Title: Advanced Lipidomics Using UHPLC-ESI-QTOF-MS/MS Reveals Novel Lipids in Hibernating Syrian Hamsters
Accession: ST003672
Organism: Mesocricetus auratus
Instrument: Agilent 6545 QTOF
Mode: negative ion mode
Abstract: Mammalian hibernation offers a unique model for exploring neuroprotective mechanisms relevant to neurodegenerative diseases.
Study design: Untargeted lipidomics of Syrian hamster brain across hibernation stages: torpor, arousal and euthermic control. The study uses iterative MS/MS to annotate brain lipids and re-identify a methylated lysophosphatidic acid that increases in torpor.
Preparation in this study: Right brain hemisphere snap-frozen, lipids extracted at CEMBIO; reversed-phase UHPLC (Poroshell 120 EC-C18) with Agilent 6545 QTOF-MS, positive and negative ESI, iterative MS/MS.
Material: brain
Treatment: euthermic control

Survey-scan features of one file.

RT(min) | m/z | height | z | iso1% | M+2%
0.70 | 188.983 | 4.9e3 | - | - | -
0.70 | 382.100 | 3.1e3 | - | - | -
0.70 | 144.066 | 2.3e3 | - | - | -
0.70 | 511.104 | 2.2e3 | - | - | -
0.70 | 246.988 | 2.1e3 | - | - | -
0.70 | 324.033 | 1.6e3 | - | - | -
0.70 | 225.005 | 1.0e3 | - | - | -
0.70 | 317.099 | 9.5e2 | - | - | -
0.71 | 114.019 | 6.3e3 | - | - | -
0.71 | 505.098 | 5.3e3 | - | - | -
0.71 | 268.013 | 4.9e3 | - | - | -
0.71 | 218.067 | 4.8e3 | - | - | -
0.71 | 545.104 | 3.8e3 | - | - | -
0.71 | 481.060 | 3.3e3 | - | - | -
0.71 | 168.976 | 3.3e3 | - | - | -
0.71 | 156.030 | 3.1e3 | - | - | -
0.71 | 396.054 | 3.1e3 | - | - | -
0.71 | 315.080 | 2.7e3 | - | - | -
0.71 | 560.140 | 2.1e3 | - | - | -
0.71 | 252.017 | 1.8e3 | - | - | -
0.71 | 392.063 | 1.7e3 | - | - | -
0.71 | 399.053 | 1.4e3 | - | - | -
0.71 | 145.050 | 1.4e3 | - | - | -
0.71 | 366.046 | 1.4e3 | - | - | -
0.71 | 284.043 | 1.3e3 | - | - | -
0.71 | 243.027 | 1.3e3 | - | - | -
0.71 | 425.070 | 1.1e3 | - | - | -
0.71 | 355.033 | 1.1e3 | - | - | -
0.71 | 381.045 | 8.9e2 | - | - | -
0.71 | 297.070 | 7.7e2 | - | - | -
0.71 | 163.024 | 5.7e3 | - | - | -
0.71 | 254.033 | 5.7e3 | - | - | -
0.71 | 473.081 | 5.3e3 | - | - | -
0.71 | 170.045 | 4.9e3 | - | - | -
0.71 | 290.088 | 4.8e3 | - | - | -
0.71 | 292.050 | 4.7e3 | - | - | -
0.71 | 300.042 | 4.5e3 | - | - | -
0.71 | 251.058 | 4.5e3 | - | - | -
0.71 | 324.093 | 4.2e3 | - | - | -
0.71 | 289.033 | 4.1e3 | 1 | 27 | -
0.71 | 161.006 | 3.5e3 | - | - | -
0.71 | 200.056 | 3.3e3 | - | - | -
0.71 | 196.972 | 3.1e3 | - | - | -
0.71 | 441.062 | 2.8e3 | - | - | -
0.71 | 106.981 | 2.6e3 | - | - | -
0.71 | 446.096 | 2.5e3 | - | - | -
0.71 | 149.986 | 2.4e3 | - | - | -
0.71 | 182.996 | 2.3e3 | - | - | -
0.71 | 276.036 | 2.2e3 | - | - | -
0.71 | 442.072 | 2.1e3 | - | - | -
0.71 | 411.054 | 2.1e3 | - | - | -
0.71 | 330.044 | 1.9e3 | - | - | -
0.71 | 320.061 | 1.9e3 | - | - | -
0.71 | 345.141 | 1.9e3 | - | - | -
0.71 | 160.062 | 1.8e3 | - | - | -
0.71 | 270.027 | 1.7e3 | - | - | -
0.71 | 275.088 | 1.7e3 | - | - | -
0.71 | 110.025 | 1.6e3 | - | - | -
0.71 | 208.027 | 1.5e3 | - | - | -
0.71 | 250.056 | 1.5e3 | - | - | -
0.71 | 126.056 | 1.5e3 | - | - | -
0.71 | 102.965 | 1.4e3 | - | - | -
0.71 | 274.104 | 1.4e3 | - | - | -
0.71 | 224.023 | 1.4e3 | - | - | -
0.71 | 181.015 | 1.3e3 | - | - | -
0.71 | 1049.036 | 1.3e3 | - | - | -
0.71 | 289.114 | 1.3e3 | - | - | -
0.71 | 160.010 | 1.2e3 | - | - | -
0.71 | 162.024 | 1.2e3 | - | - | -
0.71 | 244.046 | 1.1e3 | - | - | -
0.71 | 236.023 | 1.1e3 | - | - | -
0.71 | 457.058 | 1.1e3 | - | - | -
0.71 | 111.045 | 1.1e3 | - | - | -
0.71 | 409.038 | 1.0e3 | - | - | -
0.71 | 411.018 | 1.0e3 | - | - | -
0.71 | 158.045 | 9.2e2 | - | - | -
0.71 | 309.071 | 8.9e2 | - | - | -
0.72 | 187.072 | 5.9e3 | - | - | -
0.72 | 249.004 | 5.9e3 | - | - | -
0.72 | 144.030 | 5.0e3 | - | - | -
0.72 | 260.078 | 4.8e3 | - | - | -
0.72 | 301.064 | 4.3e3 | - | - | -
0.72 | 287.049 | 4.2e3 | - | - | -
0.72 | 147.029 | 4.0e3 | - | - | -
0.72 | 154.013 | 3.7e3 | - | - | -
0.72 | 136.891 | 3.6e3 | - | - | -
0.72 | 283.067 | 3.5e3 | - | - | -
0.72 | 309.022 | 3.5e3 | - | - | -
0.72 | 131.035 | 3.4e3 | - | - | -
0.72 | 267.011 | 3.3e3 | - | - | -
0.72 | 311.038 | 2.6e3 | - | - | -
0.72 | 156.066 | 2.6e3 | - | - | -
0.72 | 103.002 | 2.4e3 | - | - | -
0.72 | 187.097 | 2.1e3 | - | - | -
0.72 | 145.014 | 2.1e3 | - | - | -
0.72 | 185.056 | 2.1e3 | - | - | -
0.72 | 278.088 | 2.1e3 | - | - | -
0.72 | 142.051 | 2.0e3 | - | - | -
0.72 | 204.051 | 2.0e3 | - | - | -
0.72 | 262.056 | 1.8e3 | - | - | -
0.72 | 414.042 | 1.8e3 | - | - | -
0.72 | 234.061 | 1.7e3 | - | - | -
0.72 | 193.033 | 1.5e3 | - | - | -
0.72 | 175.023 | 1.5e3 | - | - | -
0.72 | 323.048 | 1.5e3 | - | - | -
0.72 | 205.034 | 1.5e3 | - | - | -
0.72 | 230.068 | 1.4e3 | - | - | -
0.72 | 172.061 | 1.4e3 | - | - | -
0.72 | 173.083 | 1.4e3 | - | - | -
0.72 | 202.035 | 1.2e3 | - | - | -
0.72 | 424.120 | 1.2e3 | - | - | -
0.72 | 216.052 | 9.9e2 | - | - | -
0.72 | 338.109 | 8.4e2 | - | - | -
0.73 | 189.040 | 4.0e3 | - | - | -
0.73 | 138.056 | 1.8e3 | - | - | -
0.74 | 168.028 | 5.6e3 | - | - | -
0.74 | 232.045 | 4.5e3 | - | - | -
0.74 | 215.033 | 2.1e3 | - | - | -
0.74 | 130.992 | 1.4e3 | - | - | -
0.75 | 242.076 | 5.3e3 | - | - | -
0.75 | 108.020 | 5.2e3 | - | - | -
0.75 | 257.076 | 5.1e3 | - | - | -
0.75 | 243.061 | 4.9e3 | 1 | 17 | -
0.75 | 239.076 | 4.1e3 | - | - | -
0.75 | 209.066 | 3.6e3 | - | - | -
0.75 | 299.096 | 3.1e3 | - | - | -
0.75 | 333.093 | 2.7e3 | - | - | -
0.75 | 188.020 | 2.4e3 | - | - | -
0.75 | 222.097 | 2.0e3 | - | - | -
0.75 | 216.048 | 1.5e3 | - | - | -
0.75 | 149.045 | 1.5e3 | - | - | -
0.75 | 143.035 | 1.4e3 | - | - | -
0.75 | 220.082 | 1.4e3 | - | - | -
0.75 | 214.069 | 1.2e3 | - | - | -
0.75 | 115.040 | 1.1e3 | - | - | -
0.75 | 633.370 | 9.0e2 | - | - | -
0.75 | 649.365 | 8.5e2 | - | - | -
0.75 | 589.344 | 8.1e2 | - | - | -
0.75 | 255.107 | 7.9e2 | - | - | -
0.76 | 181.071 | 5.8e3 | - | - | -
0.76 | 113.024 | 4.8e3 | - | - | -
0.76 | 227.065 | 4.7e3 | - | - | -
0.76 | 217.011 | 4.5e3 | - | - | -
0.76 | 356.118 | 4.3e3 | 1 | 15 | -
0.76 | 222.134 | 4.0e3 | - | - | -
0.76 | 1085.893 | 3.9e3 | 1 | 29 | 13
0.76 | 223.019 | 3.5e3 | - | - | -
0.76 | 184.059 | 3.4e3 | - | - | -
0.76 | 100.040 | 2.9e3 | - | - | -
0.76 | 1083.983 | 2.8e3 | 1 | 29 | -
0.76 | 317.138 | 2.6e3 | - | - | -
0.76 | 305.023 | 2.5e3 | - | - | -
0.76 | 283.113 | 2.5e3 | - | - | -
0.76 | 252.145 | 2.4e3 | - | - | -
0.76 | 298.113 | 2.0e3 | - | - | -
0.76 | 251.992 | 1.8e3 | - | - | -
0.76 | 183.005 | 1.8e3 | - | - | -
0.76 | 184.001 | 1.6e3 | - | - | -
0.76 | 206.011 | 1.6e3 | - | - | -
0.76 | 266.089 | 1.4e3 | - | - | -
0.76 | 230.986 | 1.3e3 | - | - | -
0.76 | 196.025 | 1.3e3 | - | - | -
0.76 | 103.040 | 1.3e3 | - | - | -
0.76 | 131.069 | 1.3e3 | - | - | -
0.76 | 197.020 | 1.2e3 | - | - | -
0.76 | 355.136 | 1.1e3 | - | - | -
0.76 | 430.071 | 9.9e2 | - | - | -
0.76 | 180.990 | 9.9e2 | - | - | -
0.76 | 561.310 | 9.8e2 | - | - | -
0.76 | 213.014 | 9.3e2 | - | - | -
0.76 | 326.112 | 8.8e2 | - | - | -
0.76 | 693.390 | 8.2e2 | - | - | -
0.76 | 605.337 | 7.6e2 | - | - | -
0.76 | 338.244 | 5.8e3 | - | - | -
0.76 | 139.984 | 3.4e3 | - | - | -
0.76 | 228.039 | 2.7e3 | - | - | -
0.76 | 320.996 | 2.7e3 | - | - | -
0.76 | 258.049 | 2.1e3 | - | - | -
0.76 | 243.039 | 2.1e3 | - | - | -
0.76 | 325.125 | 2.0e3 | - | - | -
0.76 | 238.995 | 1.9e3 | - | - | -
0.76 | 403.000 | 1.8e3 | - | - | -
0.76 | 217.031 | 1.7e3 | - | - | -
0.76 | 116.035 | 1.4e3 | - | - | -
0.76 | 314.088 | 1.3e3 | - | - | -
0.76 | 359.116 | 1.2e3 | - | - | -
0.76 | 200.033 | 1.1e3 | - | - | -
0.76 | 187.001 | 1.1e3 | - | - | -
0.76 | 428.276 | 8.8e2 | - | - | -
0.76 | 323.193 | 8.6e2 | - | - | -
0.76 | 1062.018 | 7.9e2 | - | - | -
0.76 | 196.059 | 7.9e2 | - | - | -
0.76 | 366.150 | 7.6e2 | - | - | -
0.76 | 500.977 | 7.5e2 | - | - | -
0.77 | 164.038 | 2.7e3 | - | - | -
0.77 | 418.973 | 2.0e3 | - | - | -
0.77 | 336.971 | 1.7e3 | - | - | -
0.77 | 263.096 | 1.5e3 | - | - | -
0.77 | 108.902 | 1.3e3 | - | - | -
0.77 | 338.193 | 1.3e3 | - | - | -
